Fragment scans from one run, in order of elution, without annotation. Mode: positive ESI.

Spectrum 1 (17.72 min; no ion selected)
406.1907: 65 / 409.8120: 33 / 431.2500: 50 / 432.1672: 510 / 433.1369: 48 / 437.7518: 65 / 444.1526: 95 / 458.2231: 113 / 460.2654: 272 / 469.2120: 39 / 470.3517: 59 / 471.0394: 43 / 472.3501: 148 / 473.4316: 73 / 474.2697: 36 / 486.2559: 301 / 487.2080: 81 / 488.2618: 300 / 489.0425: 39 / 508.3546: 389 / 510.5020: 63 / 524.4173: 46 / 532.2144: 999 / 533.2231: 175 / 534.3086: 46 / 536.2738: 99 / 537.1841: 46 / 551.5084: 39 / 552.3119: 66 / 593.5000: 83 / 594.1672: 47

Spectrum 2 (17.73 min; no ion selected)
402.4167: 45 / 410.5003: 68 / 431.2166: 43 / 432.1718: 999 / 433.0147: 92 / 442.5835: 54 / 444.1351: 71 / 448.1466: 101 / 458.3770: 87 / 459.9535: 182 / 460.4603: 124 / 470.0985: 197 / 472.3531: 87 / 473.4565: 101 / 474.3584: 94 / 482.5852: 56 / 484.3338: 63 / 485.4634: 141 / 486.2646: 508 / 487.3889: 252 / 488.2289: 447 / 489.4482: 95 / 494.0000: 99 / 504.4293: 46 / 508.2313: 350 / 509.3472: 156 / 512.2535: 63 / 514.3227: 102 / 532.2474: 778 / 533.3636: 244 / 536.3575: 227 / 537.2672: 119 / 540.0843: 71 / 549.9185: 68 / 565.8335: 73 / 577.8397: 64

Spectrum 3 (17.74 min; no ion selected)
402.4224: 73 / 409.6301: 61 / 412.3384: 78 / 430.4167: 45 / 432.2710: 999 / 433.2657: 194 / 434.3057: 86 / 444.2278: 130 / 454.5833: 46 / 458.2645: 112 / 460.0645: 98 / 461.0804: 90 / 470.3671: 170 / 472.2435: 205 / 473.3555: 83 / 482.0438: 72 / 486.2283: 556 / 487.3285: 168 / 488.2435: 352 / 489.2177: 161 / 490.5013: 46 / 504.4646: 63 / 507.5351: 43 / 508.3538: 504 / 509.3893: 57 / 514.3712: 165 / 517.5004: 40 / 527.6674: 44 / 531.2599: 88 / 532.2525: 764 / 533.3622: 168 / 534.2161: 57 / 536.2313: 119 / 537.3323: 215 / 548.3339: 41 / 584.3356: 55

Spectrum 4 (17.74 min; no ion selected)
410.9167: 63 / 421.5004: 104 / 432.1864: 999 / 433.2409: 227 / 443.4195: 73 / 444.3277: 307 / 448.2943: 166 / 458.2203: 67 / 459.2825: 131 / 460.2496: 259 / 469.0136: 74 / 470.3570: 350 / 471.3406: 106 / 472.2359: 130 / 473.2658: 106 / 474.4807: 63 / 476.3958: 60 / 485.4016: 73 / 486.2911: 672 / 487.2925: 89 / 488.2625: 555 / 490.2500: 55 / 501.9167: 148 / 502.5090: 63 / 506.0874: 95 / 508.2623: 514 / 509.2238: 250 / 514.3296: 231 / 515.5045: 56 / 531.4037: 98 / 532.2727: 730 / 533.1525: 365 / 534.1989: 130 / 536.5066: 195 / 537.3605: 83 / 548.3472: 86

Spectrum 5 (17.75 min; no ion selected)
417.0833: 73 / 431.1973: 62 / 432.1673: 581 / 433.1277: 212 / 444.3002: 64 / 445.2196: 62 / 446.3348: 85 / 448.1793: 147 / 455.9202: 84 / 458.1591: 180 / 460.1694: 237 / 461.2305: 204 / 470.2906: 229 / 471.3122: 67 / 472.2451: 339 / 473.0946: 113 / 486.3413: 588 / 487.2163: 126 / 488.3698: 394 / 489.3436: 82 / 502.7510: 68 / 504.3069: 54 / 508.2408: 662 / 509.5263: 233 / 510.6725: 136 / 514.2048: 319 / 517.7508: 123 / 524.3345: 55 / 531.4111: 58 / 532.2697: 999 / 533.2236: 796 / 534.2782: 84 / 535.4375: 47 / 536.0757: 251 / 565.3342: 52 / 596.2626: 52

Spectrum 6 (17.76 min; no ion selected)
432.2435: 890 / 433.0856: 280 / 433.8342: 53 / 438.1666: 53 / 444.3855: 72 / 445.5163: 56 / 446.2521: 101 / 457.5008: 85 / 458.2204: 202 / 460.1771: 356 / 461.0833: 48 / 462.6647: 79 / 469.2542: 47 / 470.0728: 290 / 470.6667: 50 / 471.4023: 145 / 472.1807: 197 / 473.5996: 171 / 483.0085: 52 / 486.2886: 687 / 487.2706: 147 / 488.2687: 531 / 508.2001: 327 / 509.2911: 109 / 513.2406: 115 / 514.2712: 136 / 525.6041: 58 / 532.2679: 999 / 533.3162: 289 / 534.1686: 144 / 535.4358: 42 / 536.3591: 270 / 548.5027: 46 / 567.4167: 57 / 570.7500: 63 / 592.5853: 97

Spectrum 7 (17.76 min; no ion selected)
432.2538: 718 / 433.3501: 221 / 434.4711: 84 / 444.5096: 86 / 446.1797: 38 / 458.1424: 173 / 460.3064: 98 / 461.3087: 45 / 469.8851: 60 / 470.3957: 41 / 472.2951: 99 / 473.5287: 51 / 485.0844: 62 / 486.2659: 413 / 488.4033: 288 / 489.4473: 36 / 490.3465: 61 / 504.3346: 32 / 508.2684: 436 / 509.3620: 117 / 510.4877: 38 / 512.4167: 32 / 514.2920: 85 / 515.2203: 128 / 527.1906: 105 / 530.4167: 34 / 531.2089: 37 / 532.2502: 999 / 533.3088: 98 / 534.4171: 33 / 535.2522: 50 / 536.3134: 105 / 537.4167: 31 / 549.4739: 80 / 558.0833: 90 / 568.5005: 43

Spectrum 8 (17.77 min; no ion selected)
422.0858: 60 / 432.2930: 565 / 433.2509: 160 / 434.2656: 85 / 444.0795: 122 / 445.6399: 96 / 454.0851: 46 / 457.9839: 185 / 458.5833: 47 / 459.1431: 83 / 460.3715: 134 / 470.1707: 148 / 472.4192: 52 / 474.3663: 51 / 486.2700: 430 / 487.2206: 105 / 488.1567: 353 / 501.0000: 42 / 504.7598: 48 / 506.4561: 52 / 508.3102: 430 / 509.3927: 122 / 510.0356: 45 / 510.5635: 61 / 514.3515: 202 / 522.0852: 91 / 531.4526: 88 / 532.2052: 999 / 533.2091: 382 / 533.9730: 76 / 536.1734: 177 / 538.2414: 46 / 548.3732: 46 / 553.4167: 38 / 565.4417: 59 / 580.5837: 152

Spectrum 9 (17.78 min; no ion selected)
432.1814: 585 / 433.2219: 104 / 444.3247: 159 / 445.3307: 64 / 448.1682: 47 / 449.2786: 85 / 458.2061: 160 / 460.2959: 229 / 462.3826: 49 / 470.2030: 138 / 471.4954: 130 / 472.1718: 233 / 473.1975: 41 / 474.3243: 49 / 481.0886: 44 / 486.1669: 689 / 487.2374: 202 / 488.4197: 415 / 489.3321: 113 / 490.1671: 48 / 494.6667: 51 / 506.2480: 236 / 508.1884: 284 / 509.3227: 127 / 510.1853: 112 / 515.5000: 51 / 524.1882: 60 / 528.5833: 60 / 531.1564: 87 / 532.2596: 999 / 533.2351: 265 / 536.3444: 295 / 537.4025: 114 / 538.1537: 58 / 548.4525: 87 / 572.1667: 39

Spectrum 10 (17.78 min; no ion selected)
405.7246: 69 / 431.0638: 94 / 432.2498: 826 / 433.3387: 390 / 434.0723: 82 / 444.3138: 139 / 458.3828: 138 / 459.1720: 239 / 460.3571: 212 / 468.4167: 74 / 470.3609: 187 / 472.2683: 87 / 480.0893: 85 / 481.0000: 64 / 485.5432: 69 / 486.2903: 563 / 487.2930: 304 / 488.3053: 651 / 489.0911: 179 / 500.1667: 62 / 504.1669: 73 / 508.3030: 532 / 509.1437: 49 / 514.2123: 232 / 522.0822: 46 / 531.3507: 136 / 532.2064: 999 / 533.3511: 155 / 534.5001: 203 / 536.1938: 238 / 548.3314: 129 / 550.1669: 48 / 559.5004: 49 / 568.5000: 52 / 570.9171: 93 / 576.4169: 53

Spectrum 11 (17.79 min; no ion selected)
424.4167: 138 / 431.4581: 60 / 432.2393: 934 / 433.2849: 318 / 444.3300: 95 / 447.5657: 136 / 458.4027: 135 / 460.2712: 334 / 461.4299: 67 / 469.1052: 70 / 470.4130: 230 / 471.4293: 85 / 472.2783: 87 / 473.3612: 144 / 485.3988: 73 / 486.3548: 604 / 487.4411: 230 / 488.2422: 645 / 489.6128: 107 / 495.2525: 77 / 503.0914: 85 / 508.2714: 587 / 509.4251: 94 / 510.0277: 165 / 511.2525: 138 / 514.1616: 183 / 524.2845: 161 / 531.2433: 111 / 532.3006: 999 / 533.2510: 378 / 534.1671: 109 / 536.3080: 262 / 537.2756: 163 / 580.4192: 68 / 589.5000: 93 / 596.1407: 91

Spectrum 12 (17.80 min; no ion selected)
408.2849: 111 / 431.2073: 51 / 432.2284: 999 / 433.0804: 78 / 444.3112: 142 / 448.1753: 70 / 458.2893: 103 / 460.2402: 183 / 461.2415: 112 / 470.2101: 109 / 472.2270: 153 / 475.4167: 43 / 476.2081: 58 / 485.4324: 43 / 486.2404: 692 / 487.4611: 140 / 488.2666: 418 / 489.4138: 89 / 499.0027: 39 / 504.2507: 90 / 506.4584: 93 / 508.1746: 427 / 510.4397: 44 / 514.4367: 98 / 515.3026: 39 / 516.1088: 41 / 530.9572: 110 / 532.2579: 977 / 533.2174: 204 / 534.3571: 117 / 536.1039: 93 / 537.4023: 42 / 538.3364: 43 / 548.3326: 95 / 564.4738: 61 / 580.7506: 68

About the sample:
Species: Mus musculus
Acquired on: TSQ Altis
Sample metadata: treatment: PLX5622 diet (microglial depletion); material: cerebrum (brain); sample source: Cerebrum; chromatography: None (Direct infusion)
Title: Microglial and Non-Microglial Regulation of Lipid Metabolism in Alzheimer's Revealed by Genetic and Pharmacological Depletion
